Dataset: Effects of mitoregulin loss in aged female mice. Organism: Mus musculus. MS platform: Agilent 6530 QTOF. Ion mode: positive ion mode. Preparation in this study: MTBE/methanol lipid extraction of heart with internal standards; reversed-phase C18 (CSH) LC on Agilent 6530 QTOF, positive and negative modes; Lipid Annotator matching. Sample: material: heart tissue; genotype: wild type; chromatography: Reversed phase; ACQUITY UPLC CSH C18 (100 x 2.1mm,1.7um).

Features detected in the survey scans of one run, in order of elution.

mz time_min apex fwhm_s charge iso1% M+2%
1070.642 7.93 8.5e3 6 1 87 49
692.523 7.93 7.0e3 6 1 45 -
816.568 7.93 4.9e3 10 1 45 -
702.550 7.93 4.3e3 6 - - -
1084.657 7.93 3.9e3 6 1 84 49
1542.090 7.93 3.8e3 6 1 93 -
605.551 7.93 3.7e3 6 1 46 -
703.570 7.93 3.6e3 18 1 33 -
1206.800 7.93 2.1e3 3 1 85 72
832.584 7.94 2.4e4 10 1 54 -
1624.198 7.94 1.6e4 11 - - -
858.598 7.94 8.2e3 8 1 54 -
830.555 7.94 3.3e3 9 1 68 -
746.605 7.94 2.4e3 5 - - -
1651.155 7.94 2.0e3 4 1 98 -
733.621 7.95 2.5e4 7 - - -
1654.200 7.95 3.2e3 6 1 87 -
756.585 7.95 3.2e3 6 - - -
1633.168 7.95 1.6e3 15 - - -
1605.194 7.96 2.3e4 5 - - -
1601.145 7.96 8.9e3 6 - - -
1547.180 7.96 8.2e3 7 1 58 -
1615.156 7.96 1.7e3 10 - - -
1600.162 7.98 1.1e4 7 - - -
1536.135 7.98 3.8e3 5 1 88 57
728.579 7.98 3.8e3 5 1 46 -
810.095 7.98 2.7e3 6 - - -
1520.167 7.98 2.4e3 4 - - -
788.959 7.99 2.0e4 7 - - -
887.721 7.99 4.4e3 9 1 61 -
781.567 7.99 3.5e3 4 - - -
873.701 7.99 2.9e3 9 - - -
1510.091 7.99 2.0e3 8 1 110 -
1036.656 7.99 1.7e3 7 1 66 -
1607.673 7.99 1.6e3 4 1 98 89
797.603 8.00 1.2e4 7 2 56 -
840.599 8.00 9.6e3 6 1 41 17
1594.173 8.00 8.6e3 5 1 101 -
780.574 8.00 6.6e3 4 - - -
844.622 8.00 5.6e3 8 1 54 -
1504.134 8.00 4.6e3 6 1 101 50
1190.391 8.00 2.3e3 4 2 147 -
802.589 8.00 2.1e3 9 1 59 -
1597.657 8.00 2.1e3 4 1 83 73
1201.378 8.00 1.9e3 4 2 156 -
800.595 8.00 1.8e3 4 - - -
856.584 8.01 5.5e3 6 1 63 -
1592.153 8.01 3.3e3 16 1 93 -
1583.158 8.01 3.1e3 5 - - -
1642.168 8.01 2.8e3 13 1 73 -
876.579 8.01 2.5e3 3 1 59 -
1656.202 8.01 1.7e3 8 - - -
1634.208 8.02 1.7e4 6 1 109 56
1640.159 8.02 3.1e3 14 - - -
1660.213 8.02 2.0e3 6 1 61 -
1577.136 8.04 8.6e3 5 - - -
871.606 8.04 5.8e3 4 1 38 -
1586.133 8.04 4.9e3 9 1 75 -
828.585 8.04 2.2e3 4 1 69 -
799.593 8.04 2.1e3 5 - - -
564.536 8.05 8.7e3 6 1 42 9
1582.140 8.05 4.4e3 6 - - -
1567.144 8.05 2.1e3 13 - - -
517.889 8.05 1.9e3 18 - - -
546.525 8.05 1.8e3 6 - - -
708.557 8.05 1.7e3 6 - - -
1616.162 8.06 1.4e4 6 1 104 54
738.544 8.06 9.1e3 7 1 51 -
1560.100 8.07 2.6e4 6 1 78 -
658.540 8.07 7.1e3 6 - - -
1486.097 8.07 4.6e3 6 1 89 51
659.534 8.07 4.1e3 4 - - -
698.593 8.07 3.6e3 6 1 47 -
1528.131 8.07 3.1e3 9 1 90 65
869.674 8.08 9.9e3 7 - - -
627.534 8.08 1.9e3 6 1 49 -
804.578 8.08 1.8e3 11 - - -
1532.125 8.08 1.6e3 4 - - -
1558.089 8.09 1.7e4 5 1 98 -
855.659 8.09 1.2e4 7 - - -
777.573 8.09 1.2e4 9 - - -
764.557 8.09 1.0e4 6 - - -
758.584 8.11 1.2e4 13 - - -
1513.127 8.11 5.3e3 9 1 76 -
1574.122 8.11 5.0e3 4 1 88 -
740.556 8.11 2.8e3 6 - - -
1516.129 8.11 2.6e3 6 1 69 55
624.422 8.11 2.0e3 8 2 92 -
1558.589 8.11 1.7e3 5 1 72 -
684.557 8.12 9.7e3 5 1 44 -
608.525 8.12 5.2e3 9 1 46 12
391.286 8.12 2.4e3 17 1 30 -
881.674 8.12 1.7e3 6 1 62 -
830.572 8.13 4.1e3 26 - - -
829.557 8.13 1.7e3 4 - - -
846.638 8.14 1.8e4 6 1 55 -
842.609 8.14 9.0e3 5 1 49 -
186.057 8.14 3.3e3 13 - - -
256.175 8.14 2.3e3 12 - - -
805.591 8.14 2.0e3 20 - - -
888.652 8.14 1.6e3 5 - - -
1604.161 8.15 1.4e4 5 1 96 -
1630.180 8.15 5.8e3 6 1 81 56
1626.153 8.15 4.4e3 4 1 95 95
884.615 8.15 4.0e3 5 1 51 31
151.096 8.15 3.3e3 14 - - -
831.591 8.15 2.1e3 3 - - -
1652.174 8.15 1.7e3 5 1 91 -
1512.109 8.17 4.7e3 9 - - -
874.580 8.17 4.4e3 4 1 52 -
1623.205 8.17 3.8e3 5 - - -
728.564 8.17 3.3e3 7 1 47 -
1646.200 8.17 2.6e3 4 1 90 -
1656.218 8.17 2.5e3 4 1 99 -
1596.168 8.17 2.4e3 8 - - -
1670.206 8.17 2.2e3 6 1 113 -
559.517 8.17 2.1e3 4 - - -
888.642 8.17 1.7e3 4 1 55 -
1672.223 8.18 9.7e3 4 1 98 56
1648.222 8.18 6.8e3 5 1 93 54
1582.170 8.18 5.8e3 4 1 46 -
1586.153 8.18 2.6e3 9 - - -
1625.205 8.18 2.3e3 4 - - -
610.627 8.18 2.2e3 4 - - -
1431.005 8.19 7.5e3 5 1 88 41
1610.164 8.19 3.7e3 11 1 88 -
1544.109 8.20 8.8e3 6 1 99 53
1499.066 8.20 3.3e3 6 1 84 44
1635.165 8.20 2.1e3 6 1 65 -
1489.121 8.20 2.1e3 6 1 52 -
1455.003 8.20 1.7e3 10 1 101 -
1612.169 8.21 1.8e4 6 1 104 56
1556.167 8.21 4.9e3 4 1 86 49
1568.112 8.21 3.0e3 8 1 84 -
1550.139 8.21 2.7e3 9 1 88 -
1497.117 8.21 2.7e3 6 - - -
1520.113 8.23 1.8e4 6 1 97 55
1407.005 8.23 1.2e4 6 1 95 47
1588.167 8.23 1.0e4 7 1 94 52
1221.964 8.23 7.2e3 5 1 90 40
1496.134 8.23 2.9e3 7 - - -
682.696 8.24 1.7e4 6 - - -
1398.989 8.24 1.2e4 9 1 95 48
1427.018 8.24 1.1e4 9 1 86 48
829.677 8.24 2.6e3 10 1 72 -
766.800 8.25 2.3e4 6 - - -
1370.958 8.25 1.6e4 8 1 88 47
766.925 8.25 8.3e3 8 - - -
1363.855 8.25 7.9e3 9 1 96 55
1425.005 8.25 6.5e3 7 1 103 -
707.493 8.25 6.3e3 11 - - -
950.736 8.25 2.5e3 10 1 68 -
1384.972 8.25 2.1e3 8 1 89 58
1498.092 8.25 1.7e3 6 - - -
731.492 8.25 1.6e3 7 - - -
782.572 8.26 2.4e4 32 - - -
194.117 8.26 4.1e3 62 - - -
1237.816 8.26 3.5e3 6 1 68 31
1528.112 8.26 3.3e3 6 1 98 -
1469.016 8.26 3.2e3 6 1 101 58
1582.128 8.27 6.8e3 6 1 96 56
1460.989 8.27 4.8e3 9 1 97 49
1465.022 8.27 2.2e3 6 1 81 58
1524.132 8.27 1.7e3 11 1 50 -
1445.017 8.27 1.6e3 9 1 90 49
877.679 8.28 2.9e3 11 1 66 -
1600.158 8.28 2.3e3 7 - - -
1602.150 8.28 1.7e3 16 - - -
798.549 8.31 2.4e4 9 1 49 -
716.514 8.31 4.1e3 7 2 85 -
762.569 8.32 1.9e4 12 1 47 -
848.507 8.32 4.9e3 5 1 60 -
1301.941 8.32 4.4e3 6 1 84 40
1062.792 8.32 4.3e3 15 1 67 29
805.576 8.32 1.8e3 6 - - -
550.630 8.33 7.8e3 6 1 43 12
531.902 8.33 6.0e3 14 2 66 -
846.609 8.33 4.9e3 6 1 57 -
694.497 8.33 2.1e3 12 1 53 -
701.411 8.34 1.8e4 7 1 50 19
698.593 8.34 2.6e3 8 1 42 -
639.497 8.34 1.9e3 7 1 64 -
390.313 8.36 1.9e3 17 - - -
999.635 8.37 6.6e3 7 1 72 61
831.576 8.37 2.0e3 11 - - -
828.559 8.38 4.7e3 13 1 52 -
676.529 8.38 3.2e3 6 - - -
552.534 8.38 1.9e3 6 1 53 -
517.888 8.38 1.7e3 17 - - -
856.584 8.39 9.0e3 11 1 58 -
1325.934 8.39 2.5e3 5 - - -
677.521 8.39 1.7e3 5 - - -
844.622 8.41 4.5e3 8 1 52 -
1572.146 8.41 2.7e3 11 1 83 -
816.555 8.43 2.7e4 6 1 48 -
679.471 8.43 7.6e3 6 - - -
1588.133 8.43 5.7e3 6 1 86 61
831.638 8.43 3.3e3 4 - - -
881.676 8.43 2.7e3 7 1 65 -
1611.129 8.43 2.6e3 4 - - -
